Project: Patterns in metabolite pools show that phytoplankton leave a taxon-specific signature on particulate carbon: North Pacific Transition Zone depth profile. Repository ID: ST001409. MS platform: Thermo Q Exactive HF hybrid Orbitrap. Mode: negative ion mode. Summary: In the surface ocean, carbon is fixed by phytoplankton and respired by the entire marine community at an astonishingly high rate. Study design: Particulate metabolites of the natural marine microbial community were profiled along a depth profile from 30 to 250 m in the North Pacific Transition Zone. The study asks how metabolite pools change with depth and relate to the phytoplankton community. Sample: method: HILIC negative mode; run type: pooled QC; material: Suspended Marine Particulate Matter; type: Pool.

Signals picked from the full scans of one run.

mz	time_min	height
123.901	13.51	1.8e6
116.934	13.51	5.1e5
348.870	13.53	5.5e5
60.967	13.54	1.1e6
61.017	13.54	9.4e5
60.983	13.58	1.0e6
61.002	13.58	7.0e5
107.035	13.59	7.6e5
83.024	13.59	7.0e5
109.040	13.59	6.4e5
346.873	13.61	7.7e5
60.870	13.61	6.3e5
106.040	13.70	2.3e6
107.035	13.70	9.2e5
133.013	13.75	1.4e6
103.003	13.76	5.7e5
133.013	13.82	5.4e6
165.019	13.87	9.3e5
60.870	13.90	5.4e5
214.071	13.96	5.3e5
60.983	14.01	9.7e5
166.054	14.02	1.9e6
60.870	14.08	6.2e5
106.040	14.10	2.0e6
83.024	14.10	7.0e5
60.967	14.12	8.2e5
103.998	14.13	1.8e6
61.017	14.13	7.2e5
60.983	14.16	1.0e6
90.970	14.22	9.0e5
62.996	14.33	6.8e6
61.001	14.35	1.2e6
60.967	14.35	8.0e5
109.040	14.35	6.5e5
107.035	14.35	5.7e5
106.040	14.36	1.9e6
83.024	14.36	6.8e5
149.009	14.38	1.7e6
61.017	14.38	5.3e5
80.964	14.42	9.9e5
60.008	14.44	2.4e6
171.991	14.44	1.4e6
60.983	14.44	1.1e6
96.713	14.44	6.6e5
96.714	14.47	1.8e6
294.891	14.47	1.3e6
198.927	14.47	6.2e5
97.958	14.48	1.6e7
292.896	14.48	7.3e6
97.205	14.48	1.9e6
620.852	14.48	1.2e6
114.935	14.48	1.1e6
140.977	14.48	1.0e6
95.983	14.48	9.2e5
96.959	14.50	1.9e9
390.863	14.50	1.7e6
407.890	14.50	1.1e6
100.959	14.50	7.3e5
198.919	14.50	6.3e5
194.927	14.52	3.1e8
176.917	14.52	3.7e6
505.857	14.52	1.8e6
95.951	14.52	7.7e5
97.958	14.55	1.4e7
96.942	14.55	2.3e6
84.008	14.55	9.9e5
97.030	14.55	7.8e5
227.568	14.55	6.1e5
735.846	14.56	7.2e5
81.952	14.56	5.9e5
79.956	14.58	7.5e6
111.946	14.58	9.6e5
195.927	14.59	5.2e6
97.010	14.59	7.6e5
96.941	14.61	2.1e6
330.843	14.62	8.7e5
116.934	14.62	5.5e5
314.878	14.67	5.5e5
96.909	14.69	1.5e6
97.009	14.69	1.2e6
103.039	14.70	5.8e5
227.564	14.73	6.1e5
60.870	14.76	5.9e5
216.909	14.78	2.1e6
60.983	14.78	1.1e6
97.205	14.79	1.6e6
96.714	14.79	1.6e6
61.001	14.79	1.1e6
60.967	14.86	8.0e5
79.956	14.87	3.6e6
107.035	14.89	5.5e5
61.001	14.90	1.1e6
125.899	14.98	8.3e5
106.040	15.04	1.6e6
96.714	15.06	1.0e6
61.115	15.06	9.9e5
60.870	15.06	8.9e5
61.017	15.06	7.0e5
123.901	15.07	2.0e6
61.996	15.07	1.0e6
106.040	15.10	2.2e6
107.035	15.10	1.0e6
60.992	15.12	7.0e8
60.983	15.15	1.2e6
125.900	15.15	7.3e5
88.987	15.34	2.3e6
106.040	15.44	4.8e6
107.035	15.44	1.7e6
132.056	15.44	1.1e6
91.029	15.44	6.7e5
145.051	15.44	6.2e5
109.040	15.50	9.9e5
83.024	15.50	7.8e5
60.870	15.50	5.8e5
346.873	15.56	6.2e5
107.035	15.61	8.6e5
60.870	15.69	6.2e5
83.024	15.73	7.3e5
98.955	15.75	4.5e6
106.040	15.77	2.9e6
107.035	15.77	9.2e5
60.870	15.77	7.8e5
132.056	15.77	6.9e5
109.040	15.78	7.3e5
125.899	15.84	5.1e5
61.017	15.86	8.2e5
98.955	15.89	4.2e6
60.870	15.94	5.8e5
60.967	15.95	8.2e5
83.024	15.98	1.3e6
145.051	15.98	5.9e5
98.955	16.01	3.6e6
60.983	16.08	1.1e6
114.935	16.12	8.2e5
61.002	16.14	5.7e5
60.870	16.15	5.8e5
106.040	16.20	4.0e6
107.035	16.20	1.7e6
145.051	16.20	5.7e5
60.983	16.22	1.0e6
60.983	16.30	9.9e5
106.040	16.31	1.8e6
83.024	16.31	6.1e5
60.983	16.41	1.1e6
114.935	16.42	8.2e5
60.870	16.42	6.9e5
60.967	16.48	1.0e6
98.955	16.52	2.3e6
106.040	16.57	5.0e6
109.040	16.57	1.7e6
83.024	16.57	1.3e6
132.056	16.57	9.8e5
145.051	16.57	7.3e5
91.029	16.57	6.9e5
92.024	16.57	6.3e5
68.013	16.57	5.8e5
114.935	16.58	9.0e5
60.981	16.63	5.1e5
61.017	16.64	8.4e5
60.983	16.75	1.1e6
61.002	16.75	5.9e5
115.076	16.75	5.8e5
116.928	16.77	9.7e5
90.970	16.82	6.6e5
60.983	16.88	1.1e6
114.935	16.90	8.4e5
106.040	16.94	3.3e6
83.024	16.99	9.5e5
107.035	17.02	9.7e5
114.935	17.02	8.5e5
60.983	17.08	9.0e5
60.983	17.13	9.6e5
96.959	17.19	2.0e8
98.955	17.19	9.0e6
98.963	17.19	1.5e6
97.958	17.19	1.4e6
116.928	17.19	1.0e6
60.983	17.21	1.2e6
60.983	17.27	1.1e6
114.935	17.29	8.5e5
135.944	17.29	6.3e5
123.901	17.30	1.5e6
98.966	17.35	6.1e6
98.966	17.46	5.3e6
60.983	17.48	1.0e6
98.966	17.54	7.4e6
60.870	17.54	6.5e5
90.970	17.59	8.8e5
259.840	17.60	6.9e5
99.925	17.60	6.5e5
143.915	17.60	5.4e5
98.966	17.62	6.7e6
134.894	17.62	1.6e6
136.891	17.62	5.5e5
116.928	17.63	4.4e6
83.024	17.63	9.7e5
60.870	17.63	6.2e5
106.040	17.65	3.4e6
107.035	17.65	1.4e6
109.040	17.65	1.0e6
